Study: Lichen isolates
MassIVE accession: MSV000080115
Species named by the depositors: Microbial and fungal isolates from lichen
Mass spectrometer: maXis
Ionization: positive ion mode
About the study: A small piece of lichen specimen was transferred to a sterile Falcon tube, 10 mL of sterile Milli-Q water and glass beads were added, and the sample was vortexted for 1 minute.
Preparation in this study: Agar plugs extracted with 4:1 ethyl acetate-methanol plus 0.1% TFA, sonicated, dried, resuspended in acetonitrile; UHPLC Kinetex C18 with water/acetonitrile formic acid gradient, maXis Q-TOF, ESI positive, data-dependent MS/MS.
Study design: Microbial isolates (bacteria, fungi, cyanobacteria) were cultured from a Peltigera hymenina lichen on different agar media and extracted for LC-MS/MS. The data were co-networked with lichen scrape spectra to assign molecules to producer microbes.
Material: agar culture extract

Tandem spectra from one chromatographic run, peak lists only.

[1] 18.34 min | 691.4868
<pre>
> 237.1273 = 3
> 337.0374 = 2
> 406.2242 = 3
> 516.3735 = 2
> 518.3575 = 2
> 687.4742 = 14
> 688.4834 = 25
> 689.3764 = 3
> 689.4881 = 7
> 691.4921 = 100
</pre>

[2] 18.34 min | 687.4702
<pre>
> 155.1038 = 6
> 195.0982 = 5
> 383.2524 = 4
> 405.2229 = 13
> 406.2187 = 8
> 493.3809 = 6
> 515.3670 = 9
> 669.5060 = 6
> 685.4349 = 6
> 687.4800 = 100
</pre>

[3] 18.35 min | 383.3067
<pre>
> 158.9713 = 5
> 169.0104 = 6
> 185.0062 = 8
> 339.1631 = 5
> 340.1946 = 5
> 341.1742 = 8
> 364.2858 = 5
> 365.3046 = 5
> 381.1812 = 8
> 383.3098 = 100
</pre>

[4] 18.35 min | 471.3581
<pre>
> 135.0832 = 7
> 206.0851 = 7
> 335.2883 = 7
> 386.1599 = 7
> 427.3000 = 6
> 428.2880 = 7
> 456.3651 = 8
> 469.0810 = 9
> 469.3128 = 24
> 471.3619 = 100
</pre>

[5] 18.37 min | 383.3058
<pre>
> 215.0878 = 6
> 223.8538 = 9
> 268.3113 = 5
> 314.9923 = 6
> 335.2202 = 6
> 339.0905 = 6
> 339.1785 = 7
> 340.1851 = 9
> 343.1859 = 6
> 383.3115 = 100
</pre>

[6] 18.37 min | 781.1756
<pre>
> 220.0316 = 7
> 223.0713 = 7
> 237.1028 = 7
> 268.9844 = 10
> 302.1265 = 8
> 327.2194 = 10
> 350.1902 = 7
> 374.0953 = 10
> 779.5092 = 11
> 781.1822 = 100
</pre>

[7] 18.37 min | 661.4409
<pre>
> 156.0959 = 9
> 175.0905 = 8
> 187.1048 = 9
> 275.1357 = 8
> 383.2281 = 8
> 493.3867 = 10
> 578.4600 = 9
> 657.5015 = 8
> 659.4676 = 11
> 661.4489 = 100
</pre>

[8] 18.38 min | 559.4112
<pre>
> 186.1368 = 13
> 217.1006 = 18
> 263.1621 = 11
> 343.3149 = 10
> 378.2878 = 11
> 428.5228 = 14
> 502.4649 = 12
> 539.4852 = 11
> 557.4387 = 46
> 559.4144 = 100
</pre>

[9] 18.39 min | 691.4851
<pre>
> 302.2031 = 2
> 352.7020 = 2
> 360.2555 = 2
> 363.1134 = 2
> 557.3894 = 3
> 633.5026 = 2
> 687.4766 = 7
> 688.4843 = 13
> 689.4860 = 5
> 691.4938 = 100
</pre>

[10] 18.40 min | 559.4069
<pre>
> 296.0514 = 9
> 308.2257 = 11
> 337.1293 = 9
> 371.1489 = 8
> 410.4165 = 9
> 539.4351 = 14
> 556.3561 = 10
> 556.3936 = 11
> 557.4389 = 27
> 559.4141 = 100
</pre>

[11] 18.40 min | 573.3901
<pre>
> 199.7824 = 10
> 245.0952 = 11
> 339.8024 = 11
> 465.3044 = 11
> 471.1446 = 11
> 527.3866 = 10
> 555.3987 = 13
> 570.3371 = 13
> 571.3870 = 11
> 573.3911 = 100
</pre>

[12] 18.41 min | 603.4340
<pre>
> 173.0805 = 6
> 207.1094 = 4
> 209.1194 = 4
> 224.1101 = 4
> 357.2692 = 3
> 581.0027 = 4
> 601.4239 = 7
> 601.4668 = 5
> 601.5483 = 6
> 603.4401 = 100
</pre>

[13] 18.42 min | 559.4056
<pre>
> 207.1295 = 7
> 217.0950 = 8
> 236.9865 = 8
> 265.1420 = 8
> 314.2827 = 8
> 456.3142 = 7
> 496.4377 = 8
> 557.0915 = 7
> 557.4413 = 18
> 559.4113 = 100
</pre>

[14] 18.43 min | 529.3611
<pre>
> 215.1200 = 74
> 268.1680 = 74
> 361.9647 = 86
> 382.6907 = 83
> 408.3058 = 68
> 512.4728 = 72
> 525.8467 = 94
> 526.5118 = 100
> 527.3198 = 95
> 527.5248 = 75
</pre>

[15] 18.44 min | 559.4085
<pre>
> 165.1280 = 5
> 176.0056 = 5
> 209.1884 = 5
> 303.2623 = 5
> 304.8936 = 5
> 336.9131 = 5
> 373.4487 = 5
> 557.0930 = 7
> 557.4346 = 25
> 559.4119 = 100
</pre>

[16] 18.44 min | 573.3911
<pre>
> 146.9820 = 9
> 304.9735 = 9
> 416.3078 = 9
> 468.1416 = 9
> 482.2601 = 10
> 569.8684 = 9
> 570.3552 = 11
> 571.4609 = 11
> 571.8902 = 9
> 573.3969 = 100
</pre>

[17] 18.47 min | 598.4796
<pre>
> 133.0840 = 63
> 183.1186 = 51
> 186.1259 = 60
> 235.1697 = 74
> 506.0554 = 82
> 508.3506 = 58
> 581.4466 = 100
> 595.3243 = 56
> 595.4506 = 53
> 596.5747 = 57
</pre>

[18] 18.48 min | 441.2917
<pre>
> 135.0414 = 6
> 272.2870 = 6
> 326.8437 = 5
> 337.1212 = 5
> 372.1630 = 6
> 438.2198 = 6
> 438.3996 = 5
> 438.4682 = 7
> 439.3703 = 7
> 441.2950 = 100
</pre>

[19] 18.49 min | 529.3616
<pre>
> 100.1162 = 10
> 154.1497 = 9
> 396.9232 = 9
> 459.3503 = 10
> 478.1075 = 12
> 526.3026 = 11
> 526.4533 = 9
> 527.3351 = 9
> 527.8334 = 9
> 529.3687 = 100
</pre>

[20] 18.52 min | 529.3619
<pre>
> 180.1866 = 47
> 219.0673 = 53
> 283.2639 = 100
> 283.9175 = 61
> 289.2920 = 48
> 495.3119 = 53
> 520.6199 = 48
> 526.3443 = 58
> 527.3220 = 80
> 527.4545 = 52
</pre>

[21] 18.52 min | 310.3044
<pre>
> 99.1170 = 7
> 104.0314 = 7
> 146.0449 = 7
> 161.0535 = 6
> 167.2038 = 6
> 178.1697 = 9
> 241.2214 = 7
> 243.9339 = 6
> 268.2983 = 21
> 310.3077 = 100
</pre>

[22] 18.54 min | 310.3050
<pre>
> 81.8686 = 4
> 112.1230 = 5
> 150.9029 = 4
> 156.1375 = 5
> 183.0758 = 4
> 240.2313 = 6
> 254.2466 = 4
> 268.2984 = 21
> 269.3016 = 12
> 310.3083 = 100
</pre>

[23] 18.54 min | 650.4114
<pre>
> 171.1052 = 11
> 217.0989 = 22
> 251.0547 = 9
> 527.3638 = 9
> 563.8129 = 12
> 626.7227 = 11
> 647.4283 = 35
> 647.9538 = 20
> 648.4410 = 21
> 650.4190 = 100
</pre>

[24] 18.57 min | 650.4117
<pre>
> 217.1070 = 11
> 331.2130 = 8
> 339.2840 = 7
> 384.3204 = 7
> 497.4410 = 8
> 592.2260 = 7
> 621.4221 = 7
> 647.4365 = 13
> 648.4438 = 13
> 650.4197 = 100
</pre>

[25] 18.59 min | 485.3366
<pre>
> 122.9552 = 7
> 178.1246 = 7
> 188.1137 = 7
> 230.7800 = 7
> 289.0451 = 8
> 426.3175 = 7
> 441.2953 = 7
> 443.3170 = 7
> 483.3014 = 7
> 485.3434 = 100
</pre>

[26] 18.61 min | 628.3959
<pre>
> 177.1217 = 17
> 243.1760 = 21
> 330.2353 = 17
> 391.2418 = 17
> 427.3288 = 14
> 625.4295 = 16
> 625.6232 = 18
> 625.9226 = 25
> 626.4320 = 25
> 628.4031 = 100
</pre>

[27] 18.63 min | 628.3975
<pre>
> 343.1270 = 67
> 369.1992 = 63
> 383.3100 = 63
> 456.3185 = 66
> 544.2855 = 63
> 590.4636 = 64
> 624.6343 = 95
> 625.4376 = 85
> 625.6246 = 100
> 625.9628 = 75
</pre>

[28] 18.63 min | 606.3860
<pre>
> 218.1051 = 7
> 231.2609 = 6
> 257.1141 = 7
> 455.2809 = 13
> 600.4299 = 7
> 600.4873 = 7
> 603.4388 = 16
> 603.5520 = 10
> 604.4131 = 13
> 606.3899 = 100
</pre>

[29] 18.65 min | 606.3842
<pre>
> 133.9843 = 3
> 173.0770 = 6
> 188.1082 = 3
> 315.2243 = 4
> 411.7518 = 3
> 455.2596 = 3
> 603.4069 = 10
> 603.9260 = 5
> 604.4091 = 14
> 606.3920 = 100
</pre>

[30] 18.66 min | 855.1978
<pre>
> 285.0031 = 13
> 361.0489 = 14
> 441.2936 = 81
> 442.2987 = 21
> 504.1396 = 11
> 633.4218 = 12
> 851.5663 = 35
> 852.5789 = 17
> 853.5654 = 20
> 855.2012 = 100
</pre>

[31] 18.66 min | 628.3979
<pre>
> 175.1333 = 12
> 216.1371 = 12
> 230.2934 = 12
> 273.1714 = 12
> 282.9156 = 13
> 387.1503 = 15
> 624.6092 = 24
> 625.6282 = 15
> 626.4124 = 21
> 628.4040 = 100
</pre>

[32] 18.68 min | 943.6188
<pre>
> 315.2157 = 40
> 390.3102 = 35
> 483.3329 = 42
> 685.4353 = 34
> 854.6333 = 35
> 939.5948 = 100
> 939.6439 = 43
> 940.0383 = 34
> 940.6140 = 44
> 941.6102 = 78
</pre>

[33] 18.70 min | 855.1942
<pre>
> 173.1161 = 31
> 201.9521 = 31
> 440.8448 = 23
> 441.2965 = 100
> 481.2570 = 26
> 539.5887 = 23
> 851.5912 = 36
> 852.5342 = 40
> 852.6031 = 33
> 853.5402 = 41
</pre>

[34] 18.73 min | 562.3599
<pre>
> 129.9842 = 10
> 217.1040 = 10
> 450.7785 = 10
> 479.2941 = 10
> 531.1595 = 10
> 536.0056 = 9
> 551.3740 = 15
> 559.3835 = 32
> 560.4117 = 19
> 562.3667 = 100
</pre>

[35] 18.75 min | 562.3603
<pre>
> 137.1057 = 4
> 143.9120 = 4
> 196.1388 = 4
> 440.2377 = 4
> 542.0218 = 4
> 551.8840 = 8
> 559.3775 = 15
> 559.8820 = 9
> 560.3895 = 11
> 562.3682 = 100
</pre>

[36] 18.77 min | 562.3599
<pre>
> 323.2342 = 4
> 439.2444 = 4
> 544.8987 = 5
> 551.3873 = 6
> 551.8780 = 8
> 559.3937 = 4
> 559.8857 = 8
> 560.1334 = 5
> 560.3915 = 8
> 562.3668 = 100
</pre>

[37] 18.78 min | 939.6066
<pre>
> 157.1322 = 21
> 219.1145 = 19
> 380.2028 = 16
> 381.2942 = 22
> 397.2811 = 17
> 415.3037 = 30
> 416.3025 = 28
> 581.4490 = 16
> 641.3262 = 17
> 939.6204 = 100
</pre>

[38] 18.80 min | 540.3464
<pre>
> 110.1107 = 11
> 228.2048 = 12
> 287.8245 = 13
> 300.7234 = 11
> 340.2093 = 12
> 529.3572 = 11
> 529.8679 = 12
> 537.3990 = 15
> 538.4069 = 11
> 540.3541 = 100
</pre>

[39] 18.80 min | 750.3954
<pre>
> 283.1867 = 11
> 573.4754 = 16
> 584.5870 = 13
> 709.3773 = 100
> 710.3724 = 34
> 711.3860 = 72
> 712.3761 = 30
> 713.3727 = 12
> 748.4961 = 18
> 748.6024 = 12
</pre>

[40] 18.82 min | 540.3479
<pre>
> 107.9679 = 5
> 298.1683 = 5
> 441.2812 = 6
> 441.3122 = 6
> 507.3715 = 5
> 529.3613 = 6
> 529.8505 = 5
> 537.5026 = 5
> 538.3818 = 9
> 540.3531 = 100
</pre>

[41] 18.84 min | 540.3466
<pre>
> 122.0957 = 8
> 196.0999 = 7
> 417.2307 = 8
> 441.2857 = 17
> 497.3803 = 8
> 529.8758 = 8
> 537.3125 = 10
> 537.8134 = 8
> 537.8726 = 8
> 540.3534 = 100
</pre>

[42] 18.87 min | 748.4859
<pre>
> 435.3482 = 13
> 455.3092 = 19
> 572.4576 = 64
> 573.4620 = 19
> 709.3791 = 45
> 710.3806 = 30
> 711.3800 = 11
> 712.4799 = 14
> 746.5631 = 18
> 748.4946 = 100
</pre>

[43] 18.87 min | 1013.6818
<pre>
> 455.3054 = 11
> 457.3427 = 9
> 489.7943 = 8
> 511.3287 = 8
> 577.4865 = 11
> 943.6463 = 12
> 944.6384 = 12
> 1009.7460 = 14
> 1010.9271 = 11
> 1013.6961 = 100
</pre>

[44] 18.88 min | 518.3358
<pre>
> 196.1332 = 10
> 232.1303 = 17
> 314.9074 = 8
> 371.3170 = 9
> 395.2162 = 8
> 434.8666 = 8
> 462.7011 = 8
> 515.3664 = 24
> 516.3578 = 11
> 518.3421 = 100
</pre>

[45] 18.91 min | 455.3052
<pre>
> 135.0835 = 6
> 173.0767 = 6
> 329.1879 = 6
> 355.2712 = 6
> 371.1676 = 6
> 431.3302 = 6
> 452.3991 = 6
> 453.3272 = 7
> 453.3596 = 7
> 455.3114 = 100
</pre>

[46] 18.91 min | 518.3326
<pre>
> 151.9954 = 10
> 301.1385 = 8
> 314.3327 = 7
> 397.1823 = 8
> 428.4167 = 8
> 474.8028 = 8
> 507.3589 = 8
> 515.3539 = 20
> 516.3760 = 14
> 518.3387 = 100
</pre>

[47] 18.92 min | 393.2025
<pre>
> 82.9727 = 100
> 147.9952 = 92
> 191.2170 = 85
> 334.1758 = 81
> 355.0949 = 81
> 373.3574 = 80
> 386.2351 = 86
> 389.1823 = 92
> 390.1685 = 83
> 391.3069 = 100
</pre>

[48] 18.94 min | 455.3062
<pre>
> 129.9854 = 4
> 191.0933 = 4
> 315.1572 = 5
> 330.1784 = 5
> 364.7999 = 4
> 371.1663 = 4
> 414.7957 = 5
> 435.2042 = 4
> 453.3038 = 6
> 455.3117 = 100
</pre>

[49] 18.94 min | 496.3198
<pre>
> 144.0795 = 42
> 155.1106 = 38
> 210.1141 = 38
> 259.1935 = 34
> 351.7051 = 40
> 367.4468 = 33
> 387.1395 = 34
> 442.4718 = 39
> 455.3145 = 100
> 488.1674 = 35
</pre>

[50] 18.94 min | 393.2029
<pre>
> 139.1482 = 6
> 149.0189 = 6
> 160.1207 = 7
> 262.1887 = 6
> 264.2748 = 6
> 283.1842 = 6
> 334.2561 = 5
> 372.3122 = 6
> 391.2192 = 7
> 393.2076 = 100
</pre>

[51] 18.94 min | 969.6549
<pre>
> 157.1126 = 9
> 292.1639 = 8
> 453.7679 = 8
> 705.9252 = 8
> 714.2258 = 9
> 781.7925 = 8
> 915.9854 = 8
> 955.6462 = 9
> 965.6812 = 8
> 969.6688 = 100
</pre>

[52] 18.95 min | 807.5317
<pre>
> 161.1298 = 83
> 243.1456 = 76
> 300.2574 = 75
> 371.1650 = 75
> 375.2823 = 100
> 376.1396 = 74
> 429.2950 = 78
> 515.3638 = 76
> 567.2785 = 75
> 755.7066 = 81
</pre>

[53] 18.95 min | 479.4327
<pre>
> 125.1072 = 9
> 244.1274 = 9
> 271.1070 = 10
> 321.3274 = 14
> 441.2936 = 13
> 441.3261 = 9
> 460.6711 = 11
> 461.4266 = 32
> 462.4259 = 32
> 479.4386 = 100
</pre>

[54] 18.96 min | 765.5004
<pre>
> 326.3162 = 16
> 349.2272 = 19
> 431.2726 = 17
> 497.2759 = 23
> 524.2838 = 18
> 589.4890 = 21
> 709.0170 = 17
> 762.5824 = 17
> 763.5183 = 100
> 763.7320 = 19
</pre>

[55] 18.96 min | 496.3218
<pre>
> 233.0812 = 29
> 284.1699 = 26
> 373.2076 = 26
> 412.2660 = 32
> 455.3137 = 100
> 456.3087 = 79
> 466.4178 = 27
> 493.8558 = 42
> 494.4232 = 37
> 494.5614 = 37
</pre>

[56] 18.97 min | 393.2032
<pre>
> 150.1363 = 9
> 159.1249 = 8
> 171.0247 = 8
> 195.1232 = 8
> 254.1330 = 8
> 289.1709 = 8
> 373.1730 = 9
> 375.3332 = 9
> 391.3212 = 10
> 393.2068 = 100
</pre>

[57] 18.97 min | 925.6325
<pre>
> 261.7280 = 9
> 342.9030 = 8
> 355.8570 = 9
> 387.2727 = 8
> 505.3304 = 8
> 789.9830 = 15
> 922.0131 = 60
> 923.0170 = 29
> 924.0192 = 17
> 925.6437 = 100
</pre>

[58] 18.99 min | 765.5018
<pre>
> 147.1127 = 7
> 305.8543 = 9
> 357.7177 = 8
> 497.2661 = 16
> 498.2275 = 8
> 498.2835 = 8
> 523.2833 = 8
> 583.1840 = 7
> 763.5180 = 100
> 765.5084 = 73
</pre>

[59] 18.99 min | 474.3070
<pre>
> 300.2308 = 50
> 303.2665 = 49
> 307.1053 = 56
> 386.2155 = 50
> 451.1215 = 53
> 453.3352 = 56
> 459.4157 = 55
> 471.3372 = 100
> 472.3317 = 82
> 472.5155 = 58
</pre>

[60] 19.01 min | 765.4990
<pre>
> 397.2904 = 8
> 497.2361 = 10
> 497.2750 = 18
> 498.2598 = 10
> 523.2845 = 16
> 589.4797 = 9
> 729.8682 = 8
> 762.5051 = 8
> 763.5129 = 100
> 765.5071 = 96
</pre>

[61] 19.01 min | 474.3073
<pre>
> 149.0769 = 8
> 188.1001 = 7
> 251.0387 = 8
> 268.8204 = 7
> 435.2863 = 7
> 454.2758 = 9
> 457.4248 = 9
> 471.3313 = 10
> 472.3257 = 7
> 474.3135 = 100
</pre>

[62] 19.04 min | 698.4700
<pre>
> 261.1129 = 8
> 304.1819 = 9
> 364.1419 = 8
> 522.4437 = 22
> 523.4487 = 8
> 524.4602 = 16
> 531.8525 = 8
> 599.4937 = 13
> 680.4720 = 9
> 698.4803 = 100
</pre>

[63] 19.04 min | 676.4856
<pre>
> 109.1043 = 11
> 240.2710 = 12
> 252.2624 = 20
> 270.2768 = 52
> 482.4539 = 26
> 483.4612 = 27
> 500.4623 = 100
> 501.4636 = 33
> 502.0578 = 11
> 676.4854 = 26
</pre>

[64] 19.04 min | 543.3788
<pre>
> 121.0993 = 9
> 211.0988 = 8
> 217.0952 = 8
> 281.7587 = 9
> 428.3050 = 9
> 442.3016 = 15
> 487.3269 = 8
> 498.3825 = 9
> 541.1422 = 9
> 543.3829 = 100
</pre>

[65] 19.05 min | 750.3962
<pre>
> 572.4722 = 17
> 653.3043 = 12
> 696.3497 = 13
> 709.3810 = 100
> 710.3854 = 54
> 711.3815 = 85
> 712.3781 = 14
> 747.5155 = 12
> 747.5923 = 15
> 748.4912 = 24
</pre>

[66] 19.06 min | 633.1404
<pre>
> 223.0622 = 4
> 298.0777 = 3
> 357.0650 = 3
> 371.0990 = 3
> 372.1045 = 4
> 373.0993 = 4
> 374.0925 = 3
> 631.4420 = 8
> 631.5177 = 3
> 633.1496 = 100
</pre>

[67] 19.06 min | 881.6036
<pre>
> 217.1012 = 11
> 329.7080 = 5
> 376.8884 = 5
> 403.9503 = 5
> 455.3061 = 7
> 784.9894 = 5
> 869.5820 = 5
> 877.7025 = 4
> 879.8072 = 4
> 881.6143 = 100
</pre>

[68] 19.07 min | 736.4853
<pre>
> 210.2322 = 12
> 217.0924 = 17
> 331.7206 = 12
> 482.6721 = 10
> 554.8738 = 14
> 560.4611 = 25
> 561.4719 = 33
> 634.1668 = 12
> 732.5817 = 10
> 736.4932 = 100
</pre>

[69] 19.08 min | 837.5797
<pre>
> 139.1480 = 4
> 163.1495 = 4
> 173.0765 = 4
> 179.9304 = 4
> 483.2186 = 4
> 596.1512 = 5
> 745.1060 = 5
> 758.4822 = 4
> 833.6619 = 5
> 837.5864 = 100
</pre>

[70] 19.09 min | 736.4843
<pre>
> 171.0635 = 32
> 181.0053 = 32
> 217.1114 = 42
> 302.1396 = 34
> 321.9547 = 36
> 475.3143 = 30
> 560.4636 = 100
> 561.4645 = 62
> 628.2283 = 35
> 632.5111 = 64
</pre>

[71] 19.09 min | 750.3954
<pre>
> 184.0709 = 10
> 454.2762 = 9
> 694.3273 = 11
> 709.3737 = 100
> 710.3813 = 63
> 711.3873 = 49
> 712.3848 = 33
> 713.3778 = 11
> 746.6008 = 9
> 748.4974 = 17
</pre>

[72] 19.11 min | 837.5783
<pre>
> 173.0733 = 3
> 187.9419 = 3
> 265.9663 = 3
> 399.2197 = 4
> 421.2086 = 3
> 467.3376 = 3
> 814.2330 = 3
> 833.6099 = 3
> 835.5557 = 3
> 837.5874 = 100
</pre>

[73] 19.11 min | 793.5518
<pre>
> 157.1299 = 5
> 184.0683 = 6
> 194.7978 = 7
> 346.0168 = 6
> 379.2740 = 6
> 455.3186 = 7
> 707.6600 = 5
> 789.5647 = 6
> 790.6094 = 5
> 793.5585 = 100
</pre>

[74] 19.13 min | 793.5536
<pre>
> 136.1196 = 3
> 330.7173 = 4
> 454.8071 = 3
> 455.3123 = 3
> 627.5008 = 4
> 696.5955 = 3
> 789.6197 = 3
> 791.5057 = 3
> 791.7000 = 6
> 793.5641 = 100
</pre>

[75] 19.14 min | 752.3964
<pre>
> 307.9570 = 10
> 552.8411 = 10
> 578.9763 = 10
> 693.3500 = 12
> 709.3810 = 100
> 710.3862 = 53
> 711.3735 = 50
> 712.3924 = 34
> 749.5325 = 35
> 750.5370 = 52
</pre>

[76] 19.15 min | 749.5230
<pre>
> 163.1496 = 8
> 184.0771 = 16
> 317.0558 = 9
> 390.7820 = 9
> 556.2061 = 8
> 709.3804 = 57
> 710.3906 = 63
> 711.3742 = 43
> 712.3851 = 16
> 749.5338 = 100
</pre>

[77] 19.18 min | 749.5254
<pre>
> 411.9098 = 7
> 465.2143 = 7
> 561.3438 = 6
> 693.3496 = 6
> 695.3641 = 7
> 709.3768 = 100
> 710.3851 = 34
> 711.3757 = 34
> 712.3671 = 13
> 746.5706 = 7
</pre>

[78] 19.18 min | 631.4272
<pre>
> 186.1208 = 12
> 220.9453 = 11
> 299.0694 = 14
> 472.4416 = 11
> 505.3386 = 12
> 615.4280 = 11
> 627.5351 = 10
> 628.4713 = 21
> 629.5432 = 10
> 631.4352 = 100
</pre>

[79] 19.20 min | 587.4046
<pre>
> 173.0801 = 13
> 185.1042 = 7
> 277.1807 = 9
> 309.3209 = 7
> 315.1522 = 8
> 525.4603 = 7
> 568.4946 = 8
> 585.4611 = 7
> 585.5494 = 13
> 587.4094 = 100
</pre>

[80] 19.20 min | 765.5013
<pre>
> 117.0661 = 12
> 299.0389 = 10
> 519.3324 = 11
> 523.2663 = 14
> 589.4835 = 11
> 641.2673 = 13
> 691.5985 = 12
> 763.4273 = 13
> 763.5394 = 20
> 765.5068 = 100
</pre>

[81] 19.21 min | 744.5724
<pre>
> 107.8813 = 27
> 109.1253 = 25
> 158.1146 = 27
> 293.2162 = 28
> 369.2538 = 25
> 587.5040 = 28
> 709.3726 = 46
> 727.5497 = 33
> 742.8065 = 28
> 744.5757 = 100
</pre>

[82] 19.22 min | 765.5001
<pre>
> 146.1127 = 48
> 206.0315 = 42
> 297.1797 = 44
> 336.2132 = 48
> 497.2654 = 84
> 511.3169 = 44
> 523.2855 = 59
> 663.4727 = 44
> 722.9817 = 52
> 763.5169 = 100
</pre>

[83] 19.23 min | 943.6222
<pre>
> 165.1669 = 9
> 184.0739 = 7
> 416.3011 = 10
> 473.3210 = 7
> 877.2714 = 8
> 925.7099 = 7
> 941.5528 = 8
> 941.6237 = 15
> 941.8000 = 9
> 943.6298 = 100
</pre>

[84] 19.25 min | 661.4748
<pre>
> 129.9830 = 8
> 143.8431 = 7
> 144.0652 = 9
> 217.1017 = 7
> 306.2375 = 7
> 316.3118 = 7
> 455.3082 = 7
> 509.6752 = 7
> 579.0243 = 7
> 661.4836 = 100
</pre>

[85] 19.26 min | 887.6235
<pre>
> 162.1014 = 9
> 233.1784 = 9
> 455.3128 = 100
> 456.3197 = 43
> 457.3287 = 22
> 469.2957 = 18
> 486.3351 = 10
> 724.9362 = 9
> 883.8213 = 12
> 884.7551 = 10
</pre>

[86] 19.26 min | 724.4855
<pre>
> 295.1518 = 16
> 336.8958 = 13
> 548.4628 = 24
> 549.4634 = 15
> 551.4848 = 15
> 685.4250 = 14
> 720.4678 = 15
> 721.4807 = 24
> 722.4739 = 32
> 724.4951 = 100
</pre>

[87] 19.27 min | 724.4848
<pre>
> 201.1634 = 12
> 380.3261 = 15
> 548.4612 = 52
> 590.4692 = 16
> 685.4330 = 12
> 721.4730 = 21
> 721.6490 = 13
> 721.9748 = 13
> 722.4838 = 11
> 724.4926 = 100
</pre>

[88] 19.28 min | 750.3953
<pre>
> 265.1618 = 10
> 537.9246 = 12
> 695.3237 = 12
> 709.3760 = 100
> 710.3833 = 46
> 711.3759 = 80
> 712.3864 = 30
> 713.3743 = 12
> 746.4749 = 12
> 747.4945 = 16
</pre>

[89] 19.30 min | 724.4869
<pre>
> 157.1075 = 4
> 179.8557 = 4
> 273.1885 = 4
> 548.4651 = 32
> 549.4685 = 12
> 590.4704 = 5
> 685.4317 = 4
> 721.6353 = 9
> 722.6625 = 4
> 724.4937 = 100
</pre>

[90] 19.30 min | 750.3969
<pre>
> 302.1998 = 10
> 693.3365 = 11
> 709.3790 = 100
> 710.3821 = 58
> 711.3809 = 43
> 712.3719 = 18
> 713.3939 = 13
> 746.4645 = 15
> 748.4714 = 19
> 750.4053 = 11
</pre>

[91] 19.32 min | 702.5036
<pre>
> 230.2104 = 8
> 278.2799 = 18
> 296.2904 = 25
> 490.4586 = 12
> 508.4684 = 53
> 509.4719 = 19
> 526.4812 = 100
> 527.4825 = 45
> 699.4631 = 8
> 702.5135 = 27
</pre>

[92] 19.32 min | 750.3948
<pre>
> 331.1877 = 11
> 693.3504 = 13
> 709.3811 = 94
> 710.3844 = 76
> 711.3734 = 100
> 712.3737 = 29
> 746.4687 = 24
> 747.4914 = 25
> 747.8196 = 11
> 748.5043 = 17
</pre>

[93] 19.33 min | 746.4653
<pre>
> 112.1188 = 12
> 145.1061 = 14
> 202.9940 = 13
> 330.2466 = 13
> 686.4634 = 13
> 709.3769 = 100
> 710.3830 = 19
> 711.3725 = 13
> 728.4647 = 15
> 746.4685 = 76
</pre>

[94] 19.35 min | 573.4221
<pre>
> 153.9499 = 69
> 173.0731 = 57
> 277.1999 = 55
> 421.9070 = 55
> 496.9436 = 55
> 533.0235 = 55
> 570.3106 = 100
> 570.3629 = 81
> 570.7052 = 55
> 571.5048 = 58
</pre>

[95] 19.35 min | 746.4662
<pre>
> 162.9969 = 12
> 316.1523 = 12
> 406.8634 = 13
> 480.5006 = 12
> 572.4655 = 18
> 709.3731 = 78
> 710.3797 = 39
> 711.3891 = 14
> 742.5866 = 13
> 746.4748 = 100
</pre>

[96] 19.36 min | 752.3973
<pre>
> 245.2259 = 11
> 412.2853 = 13
> 413.2823 = 13
> 652.9162 = 11
> 693.3519 = 13
> 709.3768 = 72
> 710.3801 = 56
> 711.3783 = 100
> 712.3765 = 52
> 748.4670 = 23
</pre>

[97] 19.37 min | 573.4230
<pre>
> 143.0825 = 70
> 186.0776 = 75
> 217.1277 = 64
> 284.0892 = 66
> 295.2851 = 78
> 301.1938 = 66
> 417.2964 = 61
> 519.1642 = 91
> 571.4036 = 67
> 571.4944 = 100
</pre>

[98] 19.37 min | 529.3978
<pre>
> 149.1379 = 8
> 169.9824 = 7
> 194.1207 = 7
> 217.1043 = 11
> 389.7048 = 6
> 433.0930 = 6
> 489.7868 = 8
> 527.2682 = 7
> 527.4083 = 10
> 529.4035 = 100
</pre>

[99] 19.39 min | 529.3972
<pre>
> 105.0002 = 6
> 158.9792 = 5
> 237.1494 = 5
> 279.1856 = 6
> 283.2711 = 6
> 317.2047 = 7
> 419.1199 = 7
> 526.3112 = 6
> 527.3857 = 7
> 529.4033 = 100
</pre>

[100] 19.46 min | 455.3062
<pre>
> 239.1549 = 62
> 319.3207 = 69
> 354.0152 = 72
> 368.9625 = 100
> 371.1663 = 96
> 437.4171 = 60
> 452.3260 = 76
> 452.7924 = 63
> 453.2229 = 81
> 453.7459 = 64
</pre>
